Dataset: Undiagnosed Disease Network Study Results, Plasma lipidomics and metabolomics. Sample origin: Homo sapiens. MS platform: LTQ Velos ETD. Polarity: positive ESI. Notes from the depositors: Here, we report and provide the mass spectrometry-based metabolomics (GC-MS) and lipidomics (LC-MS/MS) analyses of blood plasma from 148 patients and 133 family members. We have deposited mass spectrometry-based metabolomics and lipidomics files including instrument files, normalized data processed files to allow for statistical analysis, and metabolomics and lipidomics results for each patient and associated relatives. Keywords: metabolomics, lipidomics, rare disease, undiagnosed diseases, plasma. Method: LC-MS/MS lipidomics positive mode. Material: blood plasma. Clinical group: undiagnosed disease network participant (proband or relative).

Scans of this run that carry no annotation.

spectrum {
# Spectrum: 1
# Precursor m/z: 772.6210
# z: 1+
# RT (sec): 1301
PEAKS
183.9887 / 999
198.0106 / 119
631.5164 / 107
184.9640 / 67
630.4988 / 30
}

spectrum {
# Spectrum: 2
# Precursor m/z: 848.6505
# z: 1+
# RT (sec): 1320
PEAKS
184.0332 / 999
789.5546 / 170
790.6378 / 115
665.5435 / 80
810.6284 / 55
788.4937 / 34
}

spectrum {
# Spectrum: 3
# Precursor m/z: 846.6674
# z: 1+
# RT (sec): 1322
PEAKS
788.5546 / 999
787.5200 / 416
661.6794 / 129
}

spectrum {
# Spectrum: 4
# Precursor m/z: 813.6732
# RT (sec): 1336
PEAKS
184.0138 / 999
185.0070 / 249
795.6129 / 225
186.0067 / 78
794.6125 / 53
}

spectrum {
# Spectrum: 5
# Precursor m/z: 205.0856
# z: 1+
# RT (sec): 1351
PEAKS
148.9892 / 999
163.9448 / 189
104.0809 / 182
187.0956 / 83
105.1233 / 81
109.1068 / 51
150.0047 / 43
}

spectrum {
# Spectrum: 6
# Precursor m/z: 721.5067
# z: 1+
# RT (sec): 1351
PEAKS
184.0736 / 999
412.2990 / 167
319.1937 / 166
320.2002 / 146
321.2117 / 142
185.0769 / 73
643.2615 / 64
661.4463 / 64
308.8499 / 63
276.8083 / 59
451.6698 / 54
625.8934 / 52
125.0017 / 52
98.8943 / 48
}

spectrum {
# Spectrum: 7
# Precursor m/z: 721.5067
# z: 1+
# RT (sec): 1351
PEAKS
661.4385 / 999
703.6069 / 685
658.5973 / 560
704.6234 / 559
598.6445 / 327
184.1421 / 326
319.3036 / 321
685.6035 / 308
702.6949 / 303
597.5712 / 273
591.3456 / 234
412.4296 / 233
665.2862 / 201
657.3114 / 198
}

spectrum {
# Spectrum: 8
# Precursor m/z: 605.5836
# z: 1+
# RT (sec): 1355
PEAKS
588.4131 / 999
570.4713 / 909
299.1651 / 759
346.2528 / 747
569.6877 / 70
300.2078 / 39
345.2690 / 38
}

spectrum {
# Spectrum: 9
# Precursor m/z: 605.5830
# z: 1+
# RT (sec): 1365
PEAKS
588.4643 / 999
570.5488 / 933
299.1829 / 783
346.2591 / 702
587.5117 / 235
569.5185 / 93
586.5850 / 68
265.2213 / 53
264.2294 / 50
300.2182 / 35
}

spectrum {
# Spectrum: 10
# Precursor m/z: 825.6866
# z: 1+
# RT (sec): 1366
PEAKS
184.0336 / 999
807.6613 / 229
766.5805 / 189
765.5928 / 50
}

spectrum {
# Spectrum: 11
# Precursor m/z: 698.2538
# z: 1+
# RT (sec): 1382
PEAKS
221.0845 / 999
225.0430 / 587
149.0450 / 485
281.0513 / 402
295.1033 / 333
239.0952 / 309
299.0619 / 276
207.0324 / 204
369.1220 / 146
147.0657 / 141
355.0704 / 100
167.0555 / 55
209.0118 / 48
313.1138 / 32
}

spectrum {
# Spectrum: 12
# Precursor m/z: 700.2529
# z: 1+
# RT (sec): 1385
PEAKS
221.0844 / 999
225.0430 / 660
149.0449 / 561
281.0516 / 323
223.0810 / 317
239.0953 / 287
222.0851 / 268
207.0325 / 227
227.0395 / 219
299.0619 / 216
295.1031 / 201
283.0484 / 200
147.0655 / 200
301.0592 / 161
}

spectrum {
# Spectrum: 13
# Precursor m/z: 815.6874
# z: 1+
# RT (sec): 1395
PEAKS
184.0072 / 999
184.9907 / 283
797.6042 / 275
186.0226 / 94
}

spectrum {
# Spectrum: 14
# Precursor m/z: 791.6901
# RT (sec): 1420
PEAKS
184.0733 / 999
667.6199 / 282
185.0769 / 213
186.0778 / 82
666.6172 / 39
}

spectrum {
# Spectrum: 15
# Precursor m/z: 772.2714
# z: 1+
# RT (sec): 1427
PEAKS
221.0844 / 999
225.0429 / 588
149.0449 / 467
281.0513 / 398
239.0951 / 304
299.0617 / 267
295.1032 / 203
207.0324 / 201
147.0656 / 142
355.0702 / 109
369.1219 / 80
167.0555 / 55
209.0116 / 43
}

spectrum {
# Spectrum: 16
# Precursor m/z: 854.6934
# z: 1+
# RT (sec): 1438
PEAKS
183.9434 / 999
795.5225 / 116
794.5127 / 81
184.8922 / 65
}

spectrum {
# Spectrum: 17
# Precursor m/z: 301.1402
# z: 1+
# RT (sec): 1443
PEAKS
240.2593 / 999
245.1228 / 582
266.0478 / 195
283.3024 / 187
197.1880 / 163
284.0467 / 160
137.1429 / 159
168.0640 / 155
236.2749 / 144
257.1423 / 131
241.2249 / 125
189.0923 / 102
179.0148 / 94
215.1789 / 85
}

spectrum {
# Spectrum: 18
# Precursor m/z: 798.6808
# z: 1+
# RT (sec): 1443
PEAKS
184.0732 / 999
185.0768 / 129
264.2695 / 93
747.5116 / 66
780.7501 / 36
}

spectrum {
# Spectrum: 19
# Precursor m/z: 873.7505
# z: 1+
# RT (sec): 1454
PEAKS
855.7269 / 999
594.3556 / 567
595.3373 / 529
837.7946 / 385
815.7482 / 334
838.7900 / 275
690.4153 / 262
814.7706 / 240
856.6987 / 217
814.0260 / 208
635.3542 / 174
864.5497 / 156
827.7538 / 131
534.2490 / 128
}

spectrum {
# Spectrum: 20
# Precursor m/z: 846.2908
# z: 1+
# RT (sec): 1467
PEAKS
221.0845 / 999
225.0430 / 594
149.0449 / 436
281.0513 / 393
239.0952 / 315
299.0617 / 257
295.1032 / 234
207.0325 / 196
184.0733 / 143
355.0699 / 129
147.0657 / 118
369.1213 / 74
209.0117 / 54
167.0553 / 52
}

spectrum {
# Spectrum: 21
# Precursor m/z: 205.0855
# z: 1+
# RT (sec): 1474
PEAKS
205.0861 / 999
104.0703 / 160
163.9678 / 107
105.0736 / 100
159.1161 / 75
190.8602 / 65
108.1188 / 55
}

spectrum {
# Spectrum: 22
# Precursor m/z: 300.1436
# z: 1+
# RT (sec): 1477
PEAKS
283.0550 / 999
282.0574 / 568
241.0139 / 309
264.2111 / 283
213.8515 / 244
255.2513 / 221
114.0842 / 208
240.0140 / 158
129.0651 / 156
224.8816 / 145
212.0907 / 120
136.9616 / 108
159.1006 / 106
180.9664 / 68
}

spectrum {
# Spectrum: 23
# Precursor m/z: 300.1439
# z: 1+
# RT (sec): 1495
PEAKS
282.1545 / 999
283.1263 / 748
265.9792 / 324
240.1550 / 280
199.1114 / 239
166.1269 / 165
205.0939 / 143
226.9950 / 131
255.8609 / 116
213.1947 / 95
198.2085 / 94
241.0488 / 91
158.1089 / 90
260.8819 / 71
}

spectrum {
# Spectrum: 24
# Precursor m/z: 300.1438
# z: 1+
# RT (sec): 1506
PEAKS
283.2724 / 999
282.3111 / 390
240.0719 / 236
213.0915 / 225
237.1732 / 216
168.2081 / 150
268.2921 / 121
83.9435 / 104
181.1643 / 101
241.2009 / 81
164.1848 / 71
101.0168 / 67
132.9851 / 63
265.1696 / 63
}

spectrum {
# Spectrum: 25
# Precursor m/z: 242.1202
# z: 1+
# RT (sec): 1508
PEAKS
224.1261 / 999
182.0728 / 945
225.1401 / 326
199.8924 / 289
196.1597 / 209
206.2023 / 112
183.8309 / 91
182.9966 / 89
205.2535 / 84
223.1498 / 67
198.0495 / 64
177.9815 / 60
123.0650 / 54
111.0258 / 52
}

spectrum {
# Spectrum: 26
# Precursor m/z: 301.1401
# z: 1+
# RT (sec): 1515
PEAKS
301.1385 / 999
283.0429 / 274
255.2169 / 265
240.2552 / 247
245.2047 / 236
259.1332 / 101
237.1188 / 91
188.8278 / 71
193.1172 / 70
173.1928 / 68
210.0146 / 62
241.0391 / 60
114.9571 / 48
205.2306 / 41
}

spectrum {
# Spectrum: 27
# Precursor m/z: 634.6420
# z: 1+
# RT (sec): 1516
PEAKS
265.2719 / 999
264.2687 / 750
266.2786 / 298
283.2823 / 232
616.6371 / 222
282.2792 / 176
368.3889 / 121
253.2722 / 120
252.2686 / 97
284.2856 / 72
634.6452 / 60
254.2755 / 36
369.3918 / 32
}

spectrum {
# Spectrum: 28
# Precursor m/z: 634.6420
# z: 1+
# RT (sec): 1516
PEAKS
616.5790 / 999
265.2720 / 467
264.2646 / 394
615.6770 / 349
266.2713 / 231
604.6198 / 132
283.2756 / 61
603.6777 / 59
282.2451 / 58
369.3713 / 44
368.3849 / 42
284.2922 / 33
617.1929 / 33
614.8328 / 33
}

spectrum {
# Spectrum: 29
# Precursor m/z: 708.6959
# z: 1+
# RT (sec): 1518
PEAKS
650.5646 / 999
632.6477 / 707
690.5099 / 539
691.5450 / 382
673.5573 / 236
648.5192 / 157
411.3320 / 116
672.5961 / 109
649.1946 / 85
655.5593 / 79
409.3107 / 75
603.5815 / 73
623.1604 / 64
634.9422 / 58
}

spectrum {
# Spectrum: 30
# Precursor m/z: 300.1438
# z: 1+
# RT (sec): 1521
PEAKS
282.1996 / 999
283.2296 / 736
258.1608 / 231
227.2259 / 208
224.9957 / 187
165.0691 / 150
138.0980 / 149
245.2256 / 120
122.1337 / 114
268.2383 / 113
212.1921 / 113
272.0761 / 94
115.1305 / 79
200.1016 / 74
}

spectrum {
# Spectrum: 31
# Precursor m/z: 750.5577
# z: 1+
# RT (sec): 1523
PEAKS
433.3059 / 999
732.5915 / 792
390.1700 / 589
432.3301 / 475
731.6028 / 407
632.7176 / 353
715.5566 / 333
733.5498 / 273
626.5417 / 232
692.3436 / 185
364.2857 / 184
434.3185 / 183
690.5298 / 183
671.5601 / 175
}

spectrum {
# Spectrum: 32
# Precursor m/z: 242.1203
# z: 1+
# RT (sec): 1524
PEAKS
182.0239 / 999
183.1467 / 144
200.0882 / 127
223.2154 / 114
123.1612 / 76
184.1496 / 71
109.0631 / 70
206.2059 / 68
169.0586 / 68
98.0461 / 56
210.0810 / 49
81.0535 / 47
196.0808 / 39
166.1685 / 36
}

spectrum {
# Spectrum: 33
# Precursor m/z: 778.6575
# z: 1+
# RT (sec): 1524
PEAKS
237.0426 / 999
654.6152 / 813
221.0480 / 683
239.0585 / 586
253.0385 / 506
255.0538 / 261
209.0119 / 248
271.0493 / 177
146.9808 / 172
227.0219 / 156
225.0049 / 121
653.6059 / 93
114.8441 / 93
191.0175 / 87
}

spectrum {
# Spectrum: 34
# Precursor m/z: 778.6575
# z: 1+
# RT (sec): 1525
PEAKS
743.5632 / 999
761.5059 / 180
742.9344 / 163
760.6825 / 113
731.4635 / 69
}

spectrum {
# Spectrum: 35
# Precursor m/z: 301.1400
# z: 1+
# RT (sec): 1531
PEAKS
240.0909 / 999
245.1280 / 829
283.2771 / 623
182.9843 / 548
123.1166 / 516
212.9521 / 409
179.8237 / 357
238.2513 / 345
191.1216 / 318
257.1267 / 309
195.1645 / 306
259.1210 / 304
256.1638 / 217
179.1472 / 215
}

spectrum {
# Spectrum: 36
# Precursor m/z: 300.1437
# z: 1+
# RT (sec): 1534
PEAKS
283.1492 / 999
282.1640 / 757
143.9068 / 260
268.1386 / 249
168.0370 / 221
241.1042 / 220
212.2524 / 188
109.1158 / 187
255.1705 / 186
239.9081 / 186
139.1318 / 180
265.2807 / 144
242.1624 / 125
199.1544 / 112
}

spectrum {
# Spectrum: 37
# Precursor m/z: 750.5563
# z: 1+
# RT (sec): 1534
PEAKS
432.2480 / 999
732.5997 / 919
715.6547 / 506
690.3316 / 427
733.6293 / 350
626.4897 / 343
692.4151 / 300
390.2793 / 265
453.2007 / 248
634.6472 / 201
731.5870 / 195
364.1704 / 170
672.5363 / 163
625.5199 / 143
}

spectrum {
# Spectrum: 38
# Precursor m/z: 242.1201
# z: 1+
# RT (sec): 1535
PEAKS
181.9184 / 999
223.9866 / 622
182.9828 / 218
225.0477 / 179
200.0385 / 179
184.1272 / 168
168.0598 / 92
154.1510 / 59
199.1072 / 42
197.0584 / 42
206.2132 / 41
112.9650 / 40
139.0089 / 36
168.9069 / 33
}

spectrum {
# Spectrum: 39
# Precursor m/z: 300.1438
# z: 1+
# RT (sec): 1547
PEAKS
283.1725 / 999
282.3400 / 411
254.1123 / 161
240.0641 / 151
242.0249 / 148
165.0379 / 132
168.0969 / 109
245.1883 / 87
236.2350 / 77
196.0679 / 70
124.1386 / 56
258.0894 / 54
210.1066 / 43
211.2481 / 43
}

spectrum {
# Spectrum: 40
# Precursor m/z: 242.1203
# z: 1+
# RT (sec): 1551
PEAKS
181.9555 / 999
224.0818 / 746
200.0301 / 195
225.1761 / 170
196.1548 / 137
168.9720 / 102
184.1167 / 93
167.8584 / 80
171.0905 / 66
182.9874 / 49
109.0685 / 48
206.1652 / 48
160.1025 / 40
210.1263 / 38
}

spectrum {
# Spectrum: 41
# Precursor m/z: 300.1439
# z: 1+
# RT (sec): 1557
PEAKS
282.2671 / 999
283.2025 / 942
168.1790 / 239
164.7936 / 183
254.1502 / 170
264.3252 / 163
153.9642 / 160
265.2605 / 149
226.1863 / 126
159.8539 / 108
263.1206 / 105
245.1737 / 86
114.1357 / 73
166.1117 / 72
}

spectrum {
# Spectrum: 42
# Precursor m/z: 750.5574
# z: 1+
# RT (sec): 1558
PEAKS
390.2848 / 999
732.6516 / 975
715.6341 / 563
361.3356 / 360
626.6902 / 351
364.3828 / 346
733.6801 / 339
731.9755 / 318
690.5316 / 276
522.5462 / 237
203.1180 / 219
692.4517 / 196
663.6032 / 192
190.9718 / 167
}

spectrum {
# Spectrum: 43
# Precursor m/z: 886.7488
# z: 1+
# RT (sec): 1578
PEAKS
575.4689 / 999
869.7003 / 442
869.0843 / 122
577.4744 / 87
613.4279 / 52
851.7133 / 35
}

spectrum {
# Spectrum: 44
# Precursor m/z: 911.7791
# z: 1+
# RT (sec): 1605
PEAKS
880.6147 / 999
}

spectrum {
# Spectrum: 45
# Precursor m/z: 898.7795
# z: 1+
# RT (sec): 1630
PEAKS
881.7054 / 999
601.4485 / 752
599.4922 / 558
863.6404 / 80
881.0749 / 77
576.4574 / 56
603.4546 / 47
577.4919 / 46
}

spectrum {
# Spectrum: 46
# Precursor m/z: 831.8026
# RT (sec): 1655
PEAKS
572.5238 / 999
571.5861 / 839
524.4937 / 362
525.4678 / 331
570.5762 / 280
523.4849 / 124
814.7883 / 83
}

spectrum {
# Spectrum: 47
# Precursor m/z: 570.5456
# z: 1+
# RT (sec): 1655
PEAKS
272.2983 / 999
225.2062 / 466
254.3098 / 249
299.2606 / 193
328.3269 / 169
496.4558 / 135
135.0169 / 112
271.2381 / 89
149.0797 / 77
123.0561 / 62
137.0335 / 57
207.1243 / 57
151.1314 / 46
121.0522 / 43
}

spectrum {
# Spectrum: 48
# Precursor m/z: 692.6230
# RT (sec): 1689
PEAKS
370.3594 / 999
371.3955 / 817
369.3686 / 601
674.5180 / 522
675.5726 / 396
632.5049 / 191
562.3962 / 111
269.2207 / 89
657.6471 / 85
204.1623 / 84
639.6284 / 80
597.2404 / 77
288.2318 / 67
361.1255 / 66
}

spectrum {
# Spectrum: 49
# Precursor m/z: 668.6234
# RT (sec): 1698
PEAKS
370.4007 / 999
371.3394 / 706
369.3831 / 401
651.6342 / 146
}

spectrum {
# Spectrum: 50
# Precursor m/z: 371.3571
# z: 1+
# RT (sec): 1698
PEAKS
244.1758 / 999
260.2462 / 701
258.2038 / 648
288.2522 / 599
216.1602 / 583
274.2534 / 496
243.1938 / 465
245.1902 / 454
162.0711 / 422
161.0668 / 414
234.1975 / 402
259.2017 / 391
230.1616 / 353
203.1609 / 334
}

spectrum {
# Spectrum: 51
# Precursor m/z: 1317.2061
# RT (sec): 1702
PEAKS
1299.0326 / 999
1299.9856 / 604
681.3781 / 139
1258.9062 / 129
1226.9978 / 127
1089.8193 / 117
1019.5454 / 97
1147.7626 / 96
1270.3025 / 96
1267.8015 / 93
1035.9934 / 91
870.5965 / 86
1281.3851 / 84
1230.2572 / 81
}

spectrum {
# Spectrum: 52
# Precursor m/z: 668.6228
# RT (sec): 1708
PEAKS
370.3489 / 999
371.3117 / 608
369.3128 / 369
651.6238 / 67
650.7687 / 40
243.0910 / 31
}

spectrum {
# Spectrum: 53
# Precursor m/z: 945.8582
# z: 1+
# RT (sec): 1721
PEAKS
927.6049 / 999
646.4706 / 716
928.8025 / 495
885.7207 / 363
645.4867 / 354
604.4761 / 300
648.4976 / 260
672.6395 / 196
603.4587 / 193
663.3286 / 147
647.4965 / 144
576.3948 / 143
671.5164 / 130
910.7410 / 123
}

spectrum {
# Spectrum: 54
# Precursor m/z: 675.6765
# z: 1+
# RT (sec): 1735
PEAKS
306.2483 / 999
305.2448 / 688
307.2523 / 480
370.3506 / 267
369.3493 / 183
371.3594 / 169
470.1610 / 152
148.1186 / 147
448.2421 / 145
428.4551 / 124
606.1675 / 122
332.1485 / 122
608.7651 / 121
275.2336 / 119
}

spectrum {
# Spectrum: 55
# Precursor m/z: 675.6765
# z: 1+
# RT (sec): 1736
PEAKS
306.2180 / 999
305.1880 / 720
369.2816 / 508
307.2276 / 464
657.5844 / 137
658.6313 / 73
371.3161 / 53
370.3096 / 44
487.3260 / 30
}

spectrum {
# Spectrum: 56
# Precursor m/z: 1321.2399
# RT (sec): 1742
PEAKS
1304.1908 / 999
1303.0242 / 779
1149.0522 / 362
922.9312 / 329
1261.2623 / 329
1070.7291 / 308
1233.1521 / 266
827.6846 / 232
841.2719 / 219
1283.9999 / 202
835.2966 / 180
1150.0913 / 169
1079.0540 / 158
1277.3728 / 153
}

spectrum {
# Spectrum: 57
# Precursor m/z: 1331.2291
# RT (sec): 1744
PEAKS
1331.2487 / 999
1313.2338 / 364
1271.4241 / 205
1284.8723 / 141
1274.3966 / 136
1272.2775 / 109
1279.9922 / 108
1273.6107 / 88
1246.4059 / 78
1312.2993 / 76
1188.9264 / 71
1314.1040 / 65
1060.9729 / 62
1294.3912 / 55
}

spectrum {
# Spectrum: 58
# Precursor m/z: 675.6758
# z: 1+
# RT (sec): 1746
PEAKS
306.2601 / 999
305.2516 / 727
307.2476 / 338
657.6078 / 114
370.4271 / 40
371.4064 / 31
}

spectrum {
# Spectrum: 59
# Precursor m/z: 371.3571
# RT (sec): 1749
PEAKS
371.3585 / 999
162.1359 / 19
136.1204 / 16
148.1203 / 14
135.1168 / 13
244.2152 / 13
161.1327 / 11
147.1170 / 11
261.2492 / 11
216.1828 / 11
260.2450 / 10
150.1363 / 10
275.2621 / 10
259.2329 / 9
}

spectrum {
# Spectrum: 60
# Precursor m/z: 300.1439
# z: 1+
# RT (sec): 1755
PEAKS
283.1212 / 999
240.0480 / 742
90.1024 / 584
185.9761 / 579
114.0810 / 532
216.1232 / 364
193.0999 / 350
178.0400 / 326
214.0996 / 310
225.0771 / 301
94.1255 / 291
226.0791 / 269
180.7999 / 242
97.0694 / 220
}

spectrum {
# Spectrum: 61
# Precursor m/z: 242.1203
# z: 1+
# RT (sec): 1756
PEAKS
181.8735 / 999
224.1402 / 526
225.0973 / 196
169.0981 / 170
183.0210 / 154
223.2385 / 96
184.1555 / 87
98.0873 / 79
199.9260 / 75
196.2397 / 71
199.1161 / 56
195.1700 / 53
142.0859 / 50
205.2624 / 47
}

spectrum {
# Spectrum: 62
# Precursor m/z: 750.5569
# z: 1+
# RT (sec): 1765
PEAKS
732.5357 / 999
692.4670 / 729
690.5094 / 572
731.6035 / 566
733.3039 / 379
626.6488 / 346
663.5455 / 323
665.3801 / 318
741.4269 / 286
664.4282 / 283
614.4224 / 214
714.6970 / 203
689.3171 / 199
662.3936 / 193
}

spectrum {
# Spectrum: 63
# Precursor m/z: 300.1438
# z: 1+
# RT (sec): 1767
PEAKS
283.2107 / 999
282.1883 / 604
240.0667 / 398
212.2536 / 237
199.0704 / 220
245.0069 / 189
169.2188 / 184
243.0876 / 115
254.2962 / 114
216.2379 / 108
153.0812 / 89
109.1115 / 83
170.0735 / 74
226.1235 / 62
}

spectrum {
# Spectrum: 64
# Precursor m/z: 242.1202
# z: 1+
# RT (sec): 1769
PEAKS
181.9835 / 999
224.1678 / 471
169.1900 / 260
225.1562 / 243
183.0841 / 160
200.0883 / 120
98.0296 / 115
223.1500 / 83
206.0583 / 61
184.0902 / 46
170.1744 / 36
136.0507 / 35
}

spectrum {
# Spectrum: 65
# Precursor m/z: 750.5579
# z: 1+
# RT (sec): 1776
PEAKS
750.5472 / 999
732.3810 / 591
692.4619 / 342
690.5679 / 296
714.4442 / 191
663.3539 / 162
733.4621 / 152
715.6919 / 130
507.3397 / 128
614.9584 / 125
689.7314 / 124
623.4706 / 120
613.9659 / 118
381.7581 / 112
}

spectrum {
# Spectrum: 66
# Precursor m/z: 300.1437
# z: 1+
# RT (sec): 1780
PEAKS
283.2171 / 999
239.9503 / 639
264.2823 / 343
225.1417 / 287
153.0793 / 282
99.0832 / 210
267.9938 / 202
276.9601 / 192
181.1637 / 173
155.1649 / 143
111.0668 / 109
253.3174 / 101
244.9039 / 96
105.9959 / 85
}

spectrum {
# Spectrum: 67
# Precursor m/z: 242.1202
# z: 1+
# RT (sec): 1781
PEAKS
182.0302 / 999
224.0807 / 550
225.1355 / 292
169.1041 / 241
200.1295 / 177
223.1421 / 171
183.0040 / 154
184.1603 / 126
168.1347 / 103
137.1527 / 55
206.2519 / 54
197.2009 / 49
84.0213 / 43
137.9944 / 40
}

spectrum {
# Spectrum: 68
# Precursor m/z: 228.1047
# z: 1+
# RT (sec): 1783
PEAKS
210.0502 / 999
186.9719 / 760
170.0590 / 678
168.0726 / 591
211.2148 / 555
192.1620 / 458
169.1306 / 351
182.1554 / 335
185.8145 / 238
200.2227 / 122
180.9037 / 118
151.1668 / 106
127.8958 / 100
133.9905 / 97
}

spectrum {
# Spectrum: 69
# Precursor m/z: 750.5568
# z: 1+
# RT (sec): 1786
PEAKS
732.6046 / 999
733.6342 / 613
692.4818 / 517
690.4395 / 408
626.5804 / 341
731.7089 / 340
665.3454 / 282
715.6671 / 237
417.2279 / 216
607.1939 / 211
714.3979 / 208
446.1777 / 207
650.4739 / 205
689.4583 / 196
}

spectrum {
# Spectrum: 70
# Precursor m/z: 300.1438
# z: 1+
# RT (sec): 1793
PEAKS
282.0890 / 999
265.0576 / 718
283.1671 / 503
258.2052 / 288
135.0912 / 276
239.2303 / 210
245.0424 / 162
117.0483 / 147
264.0820 / 145
177.0046 / 118
271.1786 / 101
269.1200 / 81
212.1173 / 73
81.0692 / 71
}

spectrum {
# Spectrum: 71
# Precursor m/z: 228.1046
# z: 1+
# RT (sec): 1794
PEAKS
211.1319 / 999
170.0368 / 979
168.0172 / 758
210.1595 / 624
186.9555 / 604
186.0107 / 422
182.2172 / 371
169.0927 / 347
193.2102 / 299
192.1027 / 228
174.9935 / 176
140.0695 / 175
124.1296 / 164
112.0741 / 152
}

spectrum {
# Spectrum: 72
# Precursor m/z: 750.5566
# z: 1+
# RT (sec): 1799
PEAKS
750.5547 / 999
732.4930 / 574
690.2755 / 350
692.3561 / 346
733.5425 / 223
715.7484 / 196
626.5825 / 159
665.2559 / 153
715.0367 / 144
663.5026 / 141
713.7745 / 128
614.1692 / 120
615.1266 / 115
632.5546 / 113
}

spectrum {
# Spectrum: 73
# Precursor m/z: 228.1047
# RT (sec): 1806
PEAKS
210.0901 / 999
211.0196 / 993
167.9323 / 758
186.9670 / 622
185.9745 / 563
170.0843 / 541
192.0677 / 420
169.1278 / 410
182.0668 / 390
193.0708 / 240
198.1306 / 214
152.1819 / 130
205.2219 / 127
127.9918 / 125
}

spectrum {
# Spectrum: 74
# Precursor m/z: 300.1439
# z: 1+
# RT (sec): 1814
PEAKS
282.3356 / 999
283.1522 / 755
115.1306 / 426
224.9170 / 415
240.0009 / 405
212.9423 / 221
208.1085 / 201
187.9125 / 175
124.1131 / 156
215.0515 / 132
245.1190 / 129
204.1519 / 91
149.9883 / 87
210.0164 / 82
}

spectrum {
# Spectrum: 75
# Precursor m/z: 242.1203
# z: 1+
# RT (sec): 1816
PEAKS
181.9574 / 999
224.0616 / 432
169.0463 / 262
225.0773 / 171
200.1242 / 163
223.1420 / 125
199.1507 / 106
182.9445 / 96
141.9261 / 71
206.1342 / 64
97.9183 / 61
233.0512 / 54
184.0338 / 54
195.1361 / 49
}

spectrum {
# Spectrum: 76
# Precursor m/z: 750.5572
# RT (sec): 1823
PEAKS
732.5493 / 999
692.2472 / 792
690.3403 / 790
665.3378 / 700
733.5195 / 524
691.2197 / 383
303.3129 / 369
714.4933 / 364
731.8201 / 306
663.4727 / 303
614.2802 / 278
704.5045 / 253
693.2192 / 229
620.3384 / 213
}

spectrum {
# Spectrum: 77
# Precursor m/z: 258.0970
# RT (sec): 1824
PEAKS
240.1057 / 999
241.1576 / 810
222.1991 / 340
223.2303 / 230
199.1325 / 186
125.9326 / 175
198.2003 / 174
226.1891 / 148
212.2101 / 144
216.0602 / 131
213.0952 / 117
123.1099 / 102
137.0391 / 102
228.1230 / 94
}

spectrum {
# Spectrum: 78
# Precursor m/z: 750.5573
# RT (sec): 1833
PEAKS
303.2292 / 999
304.2352 / 117
692.3138 / 115
750.5667 / 80
107.9656 / 63
379.0898 / 62
692.5315 / 62
732.9729 / 59
538.4212 / 58
130.9373 / 56
506.0652 / 55
323.2274 / 54
179.8025 / 54
568.1480 / 51
}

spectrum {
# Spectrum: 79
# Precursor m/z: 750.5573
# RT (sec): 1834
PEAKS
303.2187 / 999
732.6094 / 309
692.3996 / 281
690.4409 / 194
304.3240 / 179
733.4717 / 136
626.5774 / 130
691.3719 / 129
715.6091 / 127
665.2567 / 112
731.6691 / 103
614.2493 / 99
689.6386 / 91
702.9379 / 81
}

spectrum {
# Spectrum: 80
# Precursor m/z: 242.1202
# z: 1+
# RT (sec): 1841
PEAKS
181.9821 / 999
224.0694 / 573
225.1299 / 281
200.1614 / 187
169.0573 / 137
182.8740 / 136
184.0854 / 120
196.1693 / 112
168.0650 / 101
206.1409 / 77
153.9777 / 69
214.2570 / 64
142.0043 / 56
212.2382 / 52
}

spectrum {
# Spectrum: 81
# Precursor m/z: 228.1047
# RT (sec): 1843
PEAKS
168.0741 / 999
170.0132 / 678
211.1618 / 602
187.0554 / 460
168.9879 / 326
182.0955 / 251
193.2051 / 223
200.0358 / 191
111.0653 / 128
140.0628 / 120
186.0979 / 117
151.0968 / 114
167.1050 / 109
142.0506 / 104
}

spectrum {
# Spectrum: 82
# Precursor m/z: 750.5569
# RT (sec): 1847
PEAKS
732.6482 / 999
692.3624 / 549
690.3353 / 512
733.5739 / 424
691.4530 / 420
731.8204 / 410
715.6866 / 409
665.2124 / 261
615.1235 / 245
663.5534 / 225
703.6738 / 206
520.3572 / 204
714.5781 / 203
303.2342 / 181
}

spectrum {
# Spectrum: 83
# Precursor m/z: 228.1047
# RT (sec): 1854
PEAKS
210.1980 / 999
168.0647 / 807
211.1548 / 723
169.9774 / 669
187.0117 / 542
186.2172 / 492
192.0724 / 437
200.1177 / 221
187.9715 / 206
193.2050 / 124
152.0856 / 115
175.0998 / 113
126.1364 / 83
141.1755 / 77
}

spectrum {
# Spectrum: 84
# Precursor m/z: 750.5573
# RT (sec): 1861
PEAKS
732.5423 / 999
692.5368 / 796
690.7111 / 526
663.1959 / 404
614.3632 / 282
733.5495 / 274
714.6365 / 220
731.7797 / 207
665.2374 / 192
688.7339 / 170
371.0995 / 168
633.4301 / 168
691.8098 / 166
615.1514 / 164
}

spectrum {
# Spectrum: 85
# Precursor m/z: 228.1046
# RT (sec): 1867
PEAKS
210.1184 / 999
167.9479 / 949
193.1539 / 540
211.1806 / 461
170.0180 / 403
186.8940 / 315
169.0986 / 274
186.0892 / 218
175.1622 / 173
192.1761 / 163
181.9550 / 153
109.0722 / 126
165.0869 / 123
141.0457 / 87
}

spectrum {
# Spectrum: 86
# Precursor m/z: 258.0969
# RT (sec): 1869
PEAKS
241.1546 / 999
240.1777 / 708
223.0476 / 216
239.1614 / 172
230.2487 / 169
199.1626 / 130
125.0479 / 123
197.7954 / 106
185.0604 / 95
130.1071 / 92
129.0240 / 77
190.1035 / 76
212.1685 / 68
211.0128 / 59
}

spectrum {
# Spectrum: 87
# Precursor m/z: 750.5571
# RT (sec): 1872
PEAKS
732.5116 / 999
692.3682 / 691
733.5676 / 530
690.4048 / 524
665.3595 / 486
731.7240 / 386
663.5443 / 378
693.3672 / 320
715.6075 / 277
691.4511 / 195
688.6479 / 185
707.4928 / 169
689.5802 / 161
504.3994 / 158
}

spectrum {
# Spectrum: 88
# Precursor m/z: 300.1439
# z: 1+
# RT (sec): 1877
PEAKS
282.2386 / 999
283.1235 / 841
239.9668 / 394
199.0311 / 378
190.1810 / 277
222.7721 / 260
256.7816 / 242
245.0457 / 204
255.1887 / 195
205.1068 / 177
254.1888 / 162
228.1424 / 162
171.0417 / 145
183.9459 / 141
}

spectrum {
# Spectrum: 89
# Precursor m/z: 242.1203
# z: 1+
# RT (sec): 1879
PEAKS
181.9214 / 999
224.1910 / 262
184.1145 / 155
182.9936 / 127
196.1735 / 110
169.0540 / 109
199.9727 / 102
98.0754 / 82
223.2202 / 67
106.0174 / 43
168.0581 / 39
225.0580 / 32
74.0618 / 30
}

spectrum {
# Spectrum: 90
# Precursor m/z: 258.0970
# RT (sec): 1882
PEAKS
241.0932 / 999
240.1038 / 529
216.0590 / 269
199.0743 / 135
223.0363 / 118
130.9062 / 98
169.0778 / 95
198.0031 / 81
201.1638 / 78
213.1014 / 77
161.8700 / 77
212.0893 / 77
196.0167 / 66
155.0707 / 62
}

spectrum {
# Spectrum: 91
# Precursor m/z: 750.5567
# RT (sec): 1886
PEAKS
692.2396 / 999
731.9147 / 621
732.5965 / 580
690.2767 / 467
691.2076 / 454
714.4452 / 430
733.3969 / 430
614.1960 / 397
663.1412 / 372
665.3086 / 298
615.1354 / 289
626.5800 / 261
693.2225 / 214
708.3829 / 194
}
